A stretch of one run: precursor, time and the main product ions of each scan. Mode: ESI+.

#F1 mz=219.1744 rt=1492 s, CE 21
BEGIN PEAKS
57.9401=7
171.0247=7
177.0923=6
179.9979=7
202.0771=35
219.1742=100
END PEAKS

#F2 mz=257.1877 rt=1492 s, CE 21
BEGIN PEAKS
66.0594=10
195.0111=13
202.0775=71
236.2574=12
257.1875=100
END PEAKS

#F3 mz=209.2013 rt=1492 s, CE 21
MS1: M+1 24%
BEGIN PEAKS
67.0002=2
85.0955=2
177.2257=2
202.0778=14
209.2012=100
END PEAKS

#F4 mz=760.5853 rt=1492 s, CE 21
BEGIN PEAKS
149.0451=31
184.0734=57
202.0781=100
221.0845=20
281.0516=45
283.0477=28
299.0618=55
300.0625=37
301.0598=29
359.0291=28
430.0900=18
505.1080=25
555.5046=18
760.5834=51
END PEAKS

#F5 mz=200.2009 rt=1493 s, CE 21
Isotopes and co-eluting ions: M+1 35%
BEGIN PEAKS
74.0964=2
140.1432=25
160.9559=2
200.2010=100
END PEAKS

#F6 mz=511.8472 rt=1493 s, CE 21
BEGIN PEAKS
114.9217=17
147.8637=19
202.0775=100
223.2483=17
435.0248=21
END PEAKS

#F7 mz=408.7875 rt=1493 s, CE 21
BEGIN PEAKS
146.1795=17
153.1223=16
202.0778=100
203.0843=21
209.1474=17
228.2116=17
314.3095=18
351.0907=17
END PEAKS

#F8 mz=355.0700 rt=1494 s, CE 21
BEGIN PEAKS
73.0467=19
77.8753=10
202.0775=58
285.0089=22
355.0705=100
END PEAKS

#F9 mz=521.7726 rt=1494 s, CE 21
BEGIN PEAKS
57.3804=20
65.1553=20
69.8399=21
74.4613=21
85.2785=22
87.8609=19
88.3766=20
107.1226=23
147.4642=18
151.5308=21
187.7501=21
202.0777=100
219.3827=20
465.6931=22
END PEAKS

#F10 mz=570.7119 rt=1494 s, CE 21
BEGIN PEAKS
76.9062=19
94.0261=16
98.0368=15
166.9897=15
202.0778=100
313.1566=18
END PEAKS

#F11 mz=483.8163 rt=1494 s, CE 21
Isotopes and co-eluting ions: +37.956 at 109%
BEGIN PEAKS
63.0421=16
202.0779=100
267.1647=15
267.2073=18
422.8861=16
END PEAKS

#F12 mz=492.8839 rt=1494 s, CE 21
BEGIN PEAKS
57.0862=17
62.0056=16
102.1277=100
158.9640=44
251.0320=14
251.1489=16
335.2895=18
492.8855=25
END PEAKS

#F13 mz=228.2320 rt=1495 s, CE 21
BEGIN PEAKS
120.9145=6
139.0750=5
228.2322=100
END PEAKS

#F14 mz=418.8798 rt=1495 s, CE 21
BEGIN PEAKS
153.0519=14
203.0850=100
282.9037=14
287.6915=14
END PEAKS

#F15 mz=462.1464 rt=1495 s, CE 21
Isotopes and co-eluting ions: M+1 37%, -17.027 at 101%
BEGIN PEAKS
53.0788=83
94.8663=88
223.1182=87
246.8625=79
301.8489=86
301.9656=90
440.1685=100
END PEAKS

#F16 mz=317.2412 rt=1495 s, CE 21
BEGIN PEAKS
63.9835=26
102.1278=100
193.2185=24
194.2365=24
215.0639=27
262.2476=29
287.8297=26
END PEAKS

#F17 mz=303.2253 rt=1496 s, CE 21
BEGIN PEAKS
66.9861=51
102.1277=100
115.9760=43
189.9819=55
END PEAKS

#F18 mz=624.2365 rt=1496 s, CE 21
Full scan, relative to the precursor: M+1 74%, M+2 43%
BEGIN PEAKS
92.0505=25
139.9678=28
177.9556=26
221.0844=53
267.1259=25
295.1017=40
546.2334=27
622.5053=29
624.2343=100
END PEAKS

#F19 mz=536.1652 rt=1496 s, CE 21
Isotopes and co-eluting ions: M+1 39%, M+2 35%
BEGIN PEAKS
137.0957=29
193.9116=29
208.9963=36
237.7577=32
267.8137=34
299.0610=60
330.8448=47
418.3059=37
448.1789=33
536.1639=100
END PEAKS

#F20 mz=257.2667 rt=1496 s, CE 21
BEGIN PEAKS
149.1582=7
232.1647=8
236.0039=7
257.2670=100
END PEAKS

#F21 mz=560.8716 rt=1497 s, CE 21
BEGIN PEAKS
94.8693=22
158.9641=22
203.0854=100
343.8750=21
END PEAKS

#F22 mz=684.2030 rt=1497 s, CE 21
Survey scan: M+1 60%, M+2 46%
BEGIN PEAKS
86.9598=4
88.0061=3
140.1651=3
221.0851=5
239.0948=7
281.0518=4
299.0609=6
341.0182=13
355.0709=18
359.0286=28
429.0883=36
458.4284=3
684.2033=100
END PEAKS

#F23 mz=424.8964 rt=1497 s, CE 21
BEGIN PEAKS
55.0201=23
62.9787=21
69.0420=26
158.9642=68
203.0851=100
293.1540=22
424.8987=32
END PEAKS

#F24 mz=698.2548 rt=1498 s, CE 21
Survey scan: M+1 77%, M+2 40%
BEGIN PEAKS
360.2524=83
451.3697=100
542.5272=99
682.1821=81
END PEAKS

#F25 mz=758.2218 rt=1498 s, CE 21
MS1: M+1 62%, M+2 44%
BEGIN PEAKS
149.0450=9
167.0555=5
203.0858=12
225.0432=5
239.0948=8
281.0517=10
299.0617=33
341.0181=5
355.0688=15
359.0288=15
415.0362=9
429.0882=14
503.1068=9
758.2209=100
END PEAKS

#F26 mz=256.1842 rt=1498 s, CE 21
BEGIN PEAKS
95.9245=2
104.0022=2
138.1158=1
194.0090=15
203.0854=8
256.1841=100
END PEAKS

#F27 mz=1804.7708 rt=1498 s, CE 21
BEGIN PEAKS
150.3471=77
209.6459=91
214.3741=78
216.4567=78
241.6151=90
327.0862=85
434.0596=93
835.5070=100
1052.0159=96
END PEAKS

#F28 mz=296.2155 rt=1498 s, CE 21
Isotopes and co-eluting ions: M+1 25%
BEGIN PEAKS
61.9215=7
63.9269=6
89.9404=7
90.9766=17
125.1073=22
196.8252=7
202.0897=9
207.1854=53
214.9091=7
296.2156=100
END PEAKS

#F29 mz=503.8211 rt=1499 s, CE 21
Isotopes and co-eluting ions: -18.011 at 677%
BEGIN PEAKS
67.9532=94
100.8956=74
149.8749=94
228.1731=88
243.0158=100
END PEAKS

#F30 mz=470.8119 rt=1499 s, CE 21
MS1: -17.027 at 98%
BEGIN PEAKS
192.1781=14
203.0857=100
206.9308=13
293.7305=15
342.2724=16
END PEAKS

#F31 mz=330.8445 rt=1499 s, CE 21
BEGIN PEAKS
69.9208=15
94.1290=17
155.9800=18
201.8852=17
203.0851=100
242.7741=15
321.8544=18
330.8443=25
END PEAKS

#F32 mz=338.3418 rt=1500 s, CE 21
BEGIN PEAKS
65.0717=10
102.9375=10
197.9431=11
203.0852=52
326.1265=11
338.3416=100
END PEAKS

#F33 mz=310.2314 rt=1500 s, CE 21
BEGIN PEAKS
71.0778=16
75.9766=16
77.9178=14
81.0381=18
84.9124=15
125.1069=28
139.0317=16
203.0855=93
295.8819=18
310.2315=100
END PEAKS

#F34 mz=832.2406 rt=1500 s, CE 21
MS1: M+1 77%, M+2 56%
BEGIN PEAKS
117.9697=7
167.0550=8
217.1026=7
239.0955=11
281.0505=9
285.0086=8
299.0617=15
355.0702=49
359.0284=9
361.7009=6
376.9266=7
415.0368=11
429.0867=9
832.2389=100
END PEAKS

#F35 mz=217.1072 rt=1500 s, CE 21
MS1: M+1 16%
BEGIN PEAKS
60.9509=7
75.0895=5
113.9812=6
155.0700=18
173.0807=18
217.1059=100
END PEAKS

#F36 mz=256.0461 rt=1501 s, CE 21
BEGIN PEAKS
119.0485=7
191.0343=7
194.0092=49
256.0461=100
END PEAKS

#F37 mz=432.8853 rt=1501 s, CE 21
BEGIN PEAKS
53.3075=21
70.2739=17
97.7172=19
98.9843=32
100.3365=19
116.2499=19
119.6459=19
129.6591=19
135.8035=19
138.4310=18
141.5881=18
203.0851=100
278.5986=19
432.8855=22
END PEAKS

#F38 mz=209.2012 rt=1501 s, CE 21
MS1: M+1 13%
BEGIN PEAKS
50.0102=2
209.2011=100
END PEAKS

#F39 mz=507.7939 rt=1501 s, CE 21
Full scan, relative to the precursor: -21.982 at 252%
BEGIN PEAKS
143.1482=80
200.0654=87
205.1128=100
238.8972=89
287.8484=98
437.4566=89
END PEAKS

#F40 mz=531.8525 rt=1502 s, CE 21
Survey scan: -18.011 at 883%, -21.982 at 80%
BEGIN PEAKS
82.8732=100
110.1385=77
123.9086=81
147.1833=87
227.1702=74
231.8820=73
389.4216=78
516.6816=88
END PEAKS

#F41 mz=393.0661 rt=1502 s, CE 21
BEGIN PEAKS
56.0582=14
71.0857=19
149.0235=22
203.0854=100
END PEAKS

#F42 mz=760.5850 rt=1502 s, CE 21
BEGIN PEAKS
149.0448=48
184.0734=100
281.0510=55
299.0618=87
300.0618=33
355.0697=30
357.0694=35
359.0301=27
415.0363=26
429.0903=32
431.0851=34
456.4683=28
505.1046=30
760.5844=44
END PEAKS

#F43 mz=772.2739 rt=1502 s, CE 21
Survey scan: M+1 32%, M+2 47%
BEGIN PEAKS
161.8644=51
193.8729=40
238.2361=39
245.0427=43
478.5624=46
709.0635=54
772.2716=100
END PEAKS

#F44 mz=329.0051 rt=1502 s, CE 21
BEGIN PEAKS
71.9592=12
73.9381=14
80.0513=12
110.8768=13
166.9287=16
172.0337=12
203.0856=100
END PEAKS

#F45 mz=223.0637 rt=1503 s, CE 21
BEGIN PEAKS
104.0431=16
149.0232=36
172.9980=15
219.0865=18
223.0630=100
END PEAKS

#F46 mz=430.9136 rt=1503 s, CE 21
BEGIN PEAKS
66.9626=10
95.8796=12
98.9841=21
158.9641=18
163.9095=12
203.0855=100
266.7854=14
314.3753=11
391.3568=13
END PEAKS

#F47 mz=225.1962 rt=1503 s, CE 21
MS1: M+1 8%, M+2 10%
BEGIN PEAKS
100.1121=7
225.1962=100
END PEAKS

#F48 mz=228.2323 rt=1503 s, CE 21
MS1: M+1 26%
BEGIN PEAKS
112.9828=6
168.1743=7
198.9206=7
203.0853=46
228.2320=100
END PEAKS

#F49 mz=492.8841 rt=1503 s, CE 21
BEGIN PEAKS
58.9694=21
94.0864=25
95.0711=27
102.1279=100
132.0895=32
158.9643=35
170.1338=24
177.1403=23
226.8046=24
251.7525=27
329.8431=29
413.3185=23
END PEAKS

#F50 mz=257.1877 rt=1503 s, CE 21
BEGIN PEAKS
53.9005=11
69.9163=12
108.8646=11
189.1978=10
238.0434=10
257.1875=100
END PEAKS

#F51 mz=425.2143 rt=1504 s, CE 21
BEGIN PEAKS
65.0098=25
120.9451=31
158.9641=100
190.8334=29
198.1190=28
327.8595=27
358.8535=28
363.7879=30
425.2153=81
END PEAKS

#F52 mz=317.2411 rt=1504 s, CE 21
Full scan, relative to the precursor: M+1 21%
BEGIN PEAKS
55.0321=18
55.8935=16
102.1278=59
119.0361=16
171.1473=18
201.2243=16
202.0778=100
203.0833=24
END PEAKS

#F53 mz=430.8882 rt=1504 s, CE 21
BEGIN PEAKS
75.9094=16
76.0464=16
98.9842=23
158.9643=24
202.0777=100
203.0828=18
223.2422=14
223.9535=15
305.8358=17
END PEAKS

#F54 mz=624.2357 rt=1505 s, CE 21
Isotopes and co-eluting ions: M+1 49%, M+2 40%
BEGIN PEAKS
202.0777=100
239.0954=41
295.1025=23
404.7671=18
624.2357=56
END PEAKS

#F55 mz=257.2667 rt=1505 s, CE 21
BEGIN PEAKS
55.9466=7
78.0497=7
202.0778=54
203.0852=9
257.2664=100
END PEAKS

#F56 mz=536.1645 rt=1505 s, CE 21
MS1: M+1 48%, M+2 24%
BEGIN PEAKS
149.0445=52
203.0856=41
219.7921=37
223.8296=46
267.1436=46
277.8336=48
289.7647=44
299.0622=100
429.9933=48
497.4043=43
536.1635=98
END PEAKS

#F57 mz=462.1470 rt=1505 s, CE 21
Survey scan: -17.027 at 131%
BEGIN PEAKS
53.9023=16
145.0726=14
163.0150=15
202.0776=100
203.0848=22
261.1837=14
326.0386=16
334.0102=13
END PEAKS

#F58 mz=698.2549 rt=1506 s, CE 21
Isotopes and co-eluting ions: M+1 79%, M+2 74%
BEGIN PEAKS
125.1063=12
149.0442=16
202.0776=91
221.0848=33
225.0441=14
259.2458=13
295.1026=24
332.3454=14
369.1216=20
439.8403=14
633.9615=12
698.2552=100
END PEAKS

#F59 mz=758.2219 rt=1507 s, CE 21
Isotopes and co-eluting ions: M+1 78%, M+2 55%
BEGIN PEAKS
149.0446=5
167.0554=5
221.0841=4
225.0423=4
239.0945=5
281.0510=10
299.0615=31
341.0167=5
355.0696=10
359.0285=15
415.0354=9
429.0889=12
503.1064=9
758.2211=100
END PEAKS

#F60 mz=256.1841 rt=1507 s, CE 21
BEGIN PEAKS
76.9193=2
189.1259=1
194.0094=12
256.1842=100
END PEAKS

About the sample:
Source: Homo sapiens; human cytomegalovirus
Mass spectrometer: Thermo Orbitrap Exploris 240
Material: cultured primary fibroblast cells
Dose: 100 ug/mL
Treatment: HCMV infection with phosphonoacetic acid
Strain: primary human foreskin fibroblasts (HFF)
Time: 72 hours post infection
Method: positive mode, reversed phase C18
Project: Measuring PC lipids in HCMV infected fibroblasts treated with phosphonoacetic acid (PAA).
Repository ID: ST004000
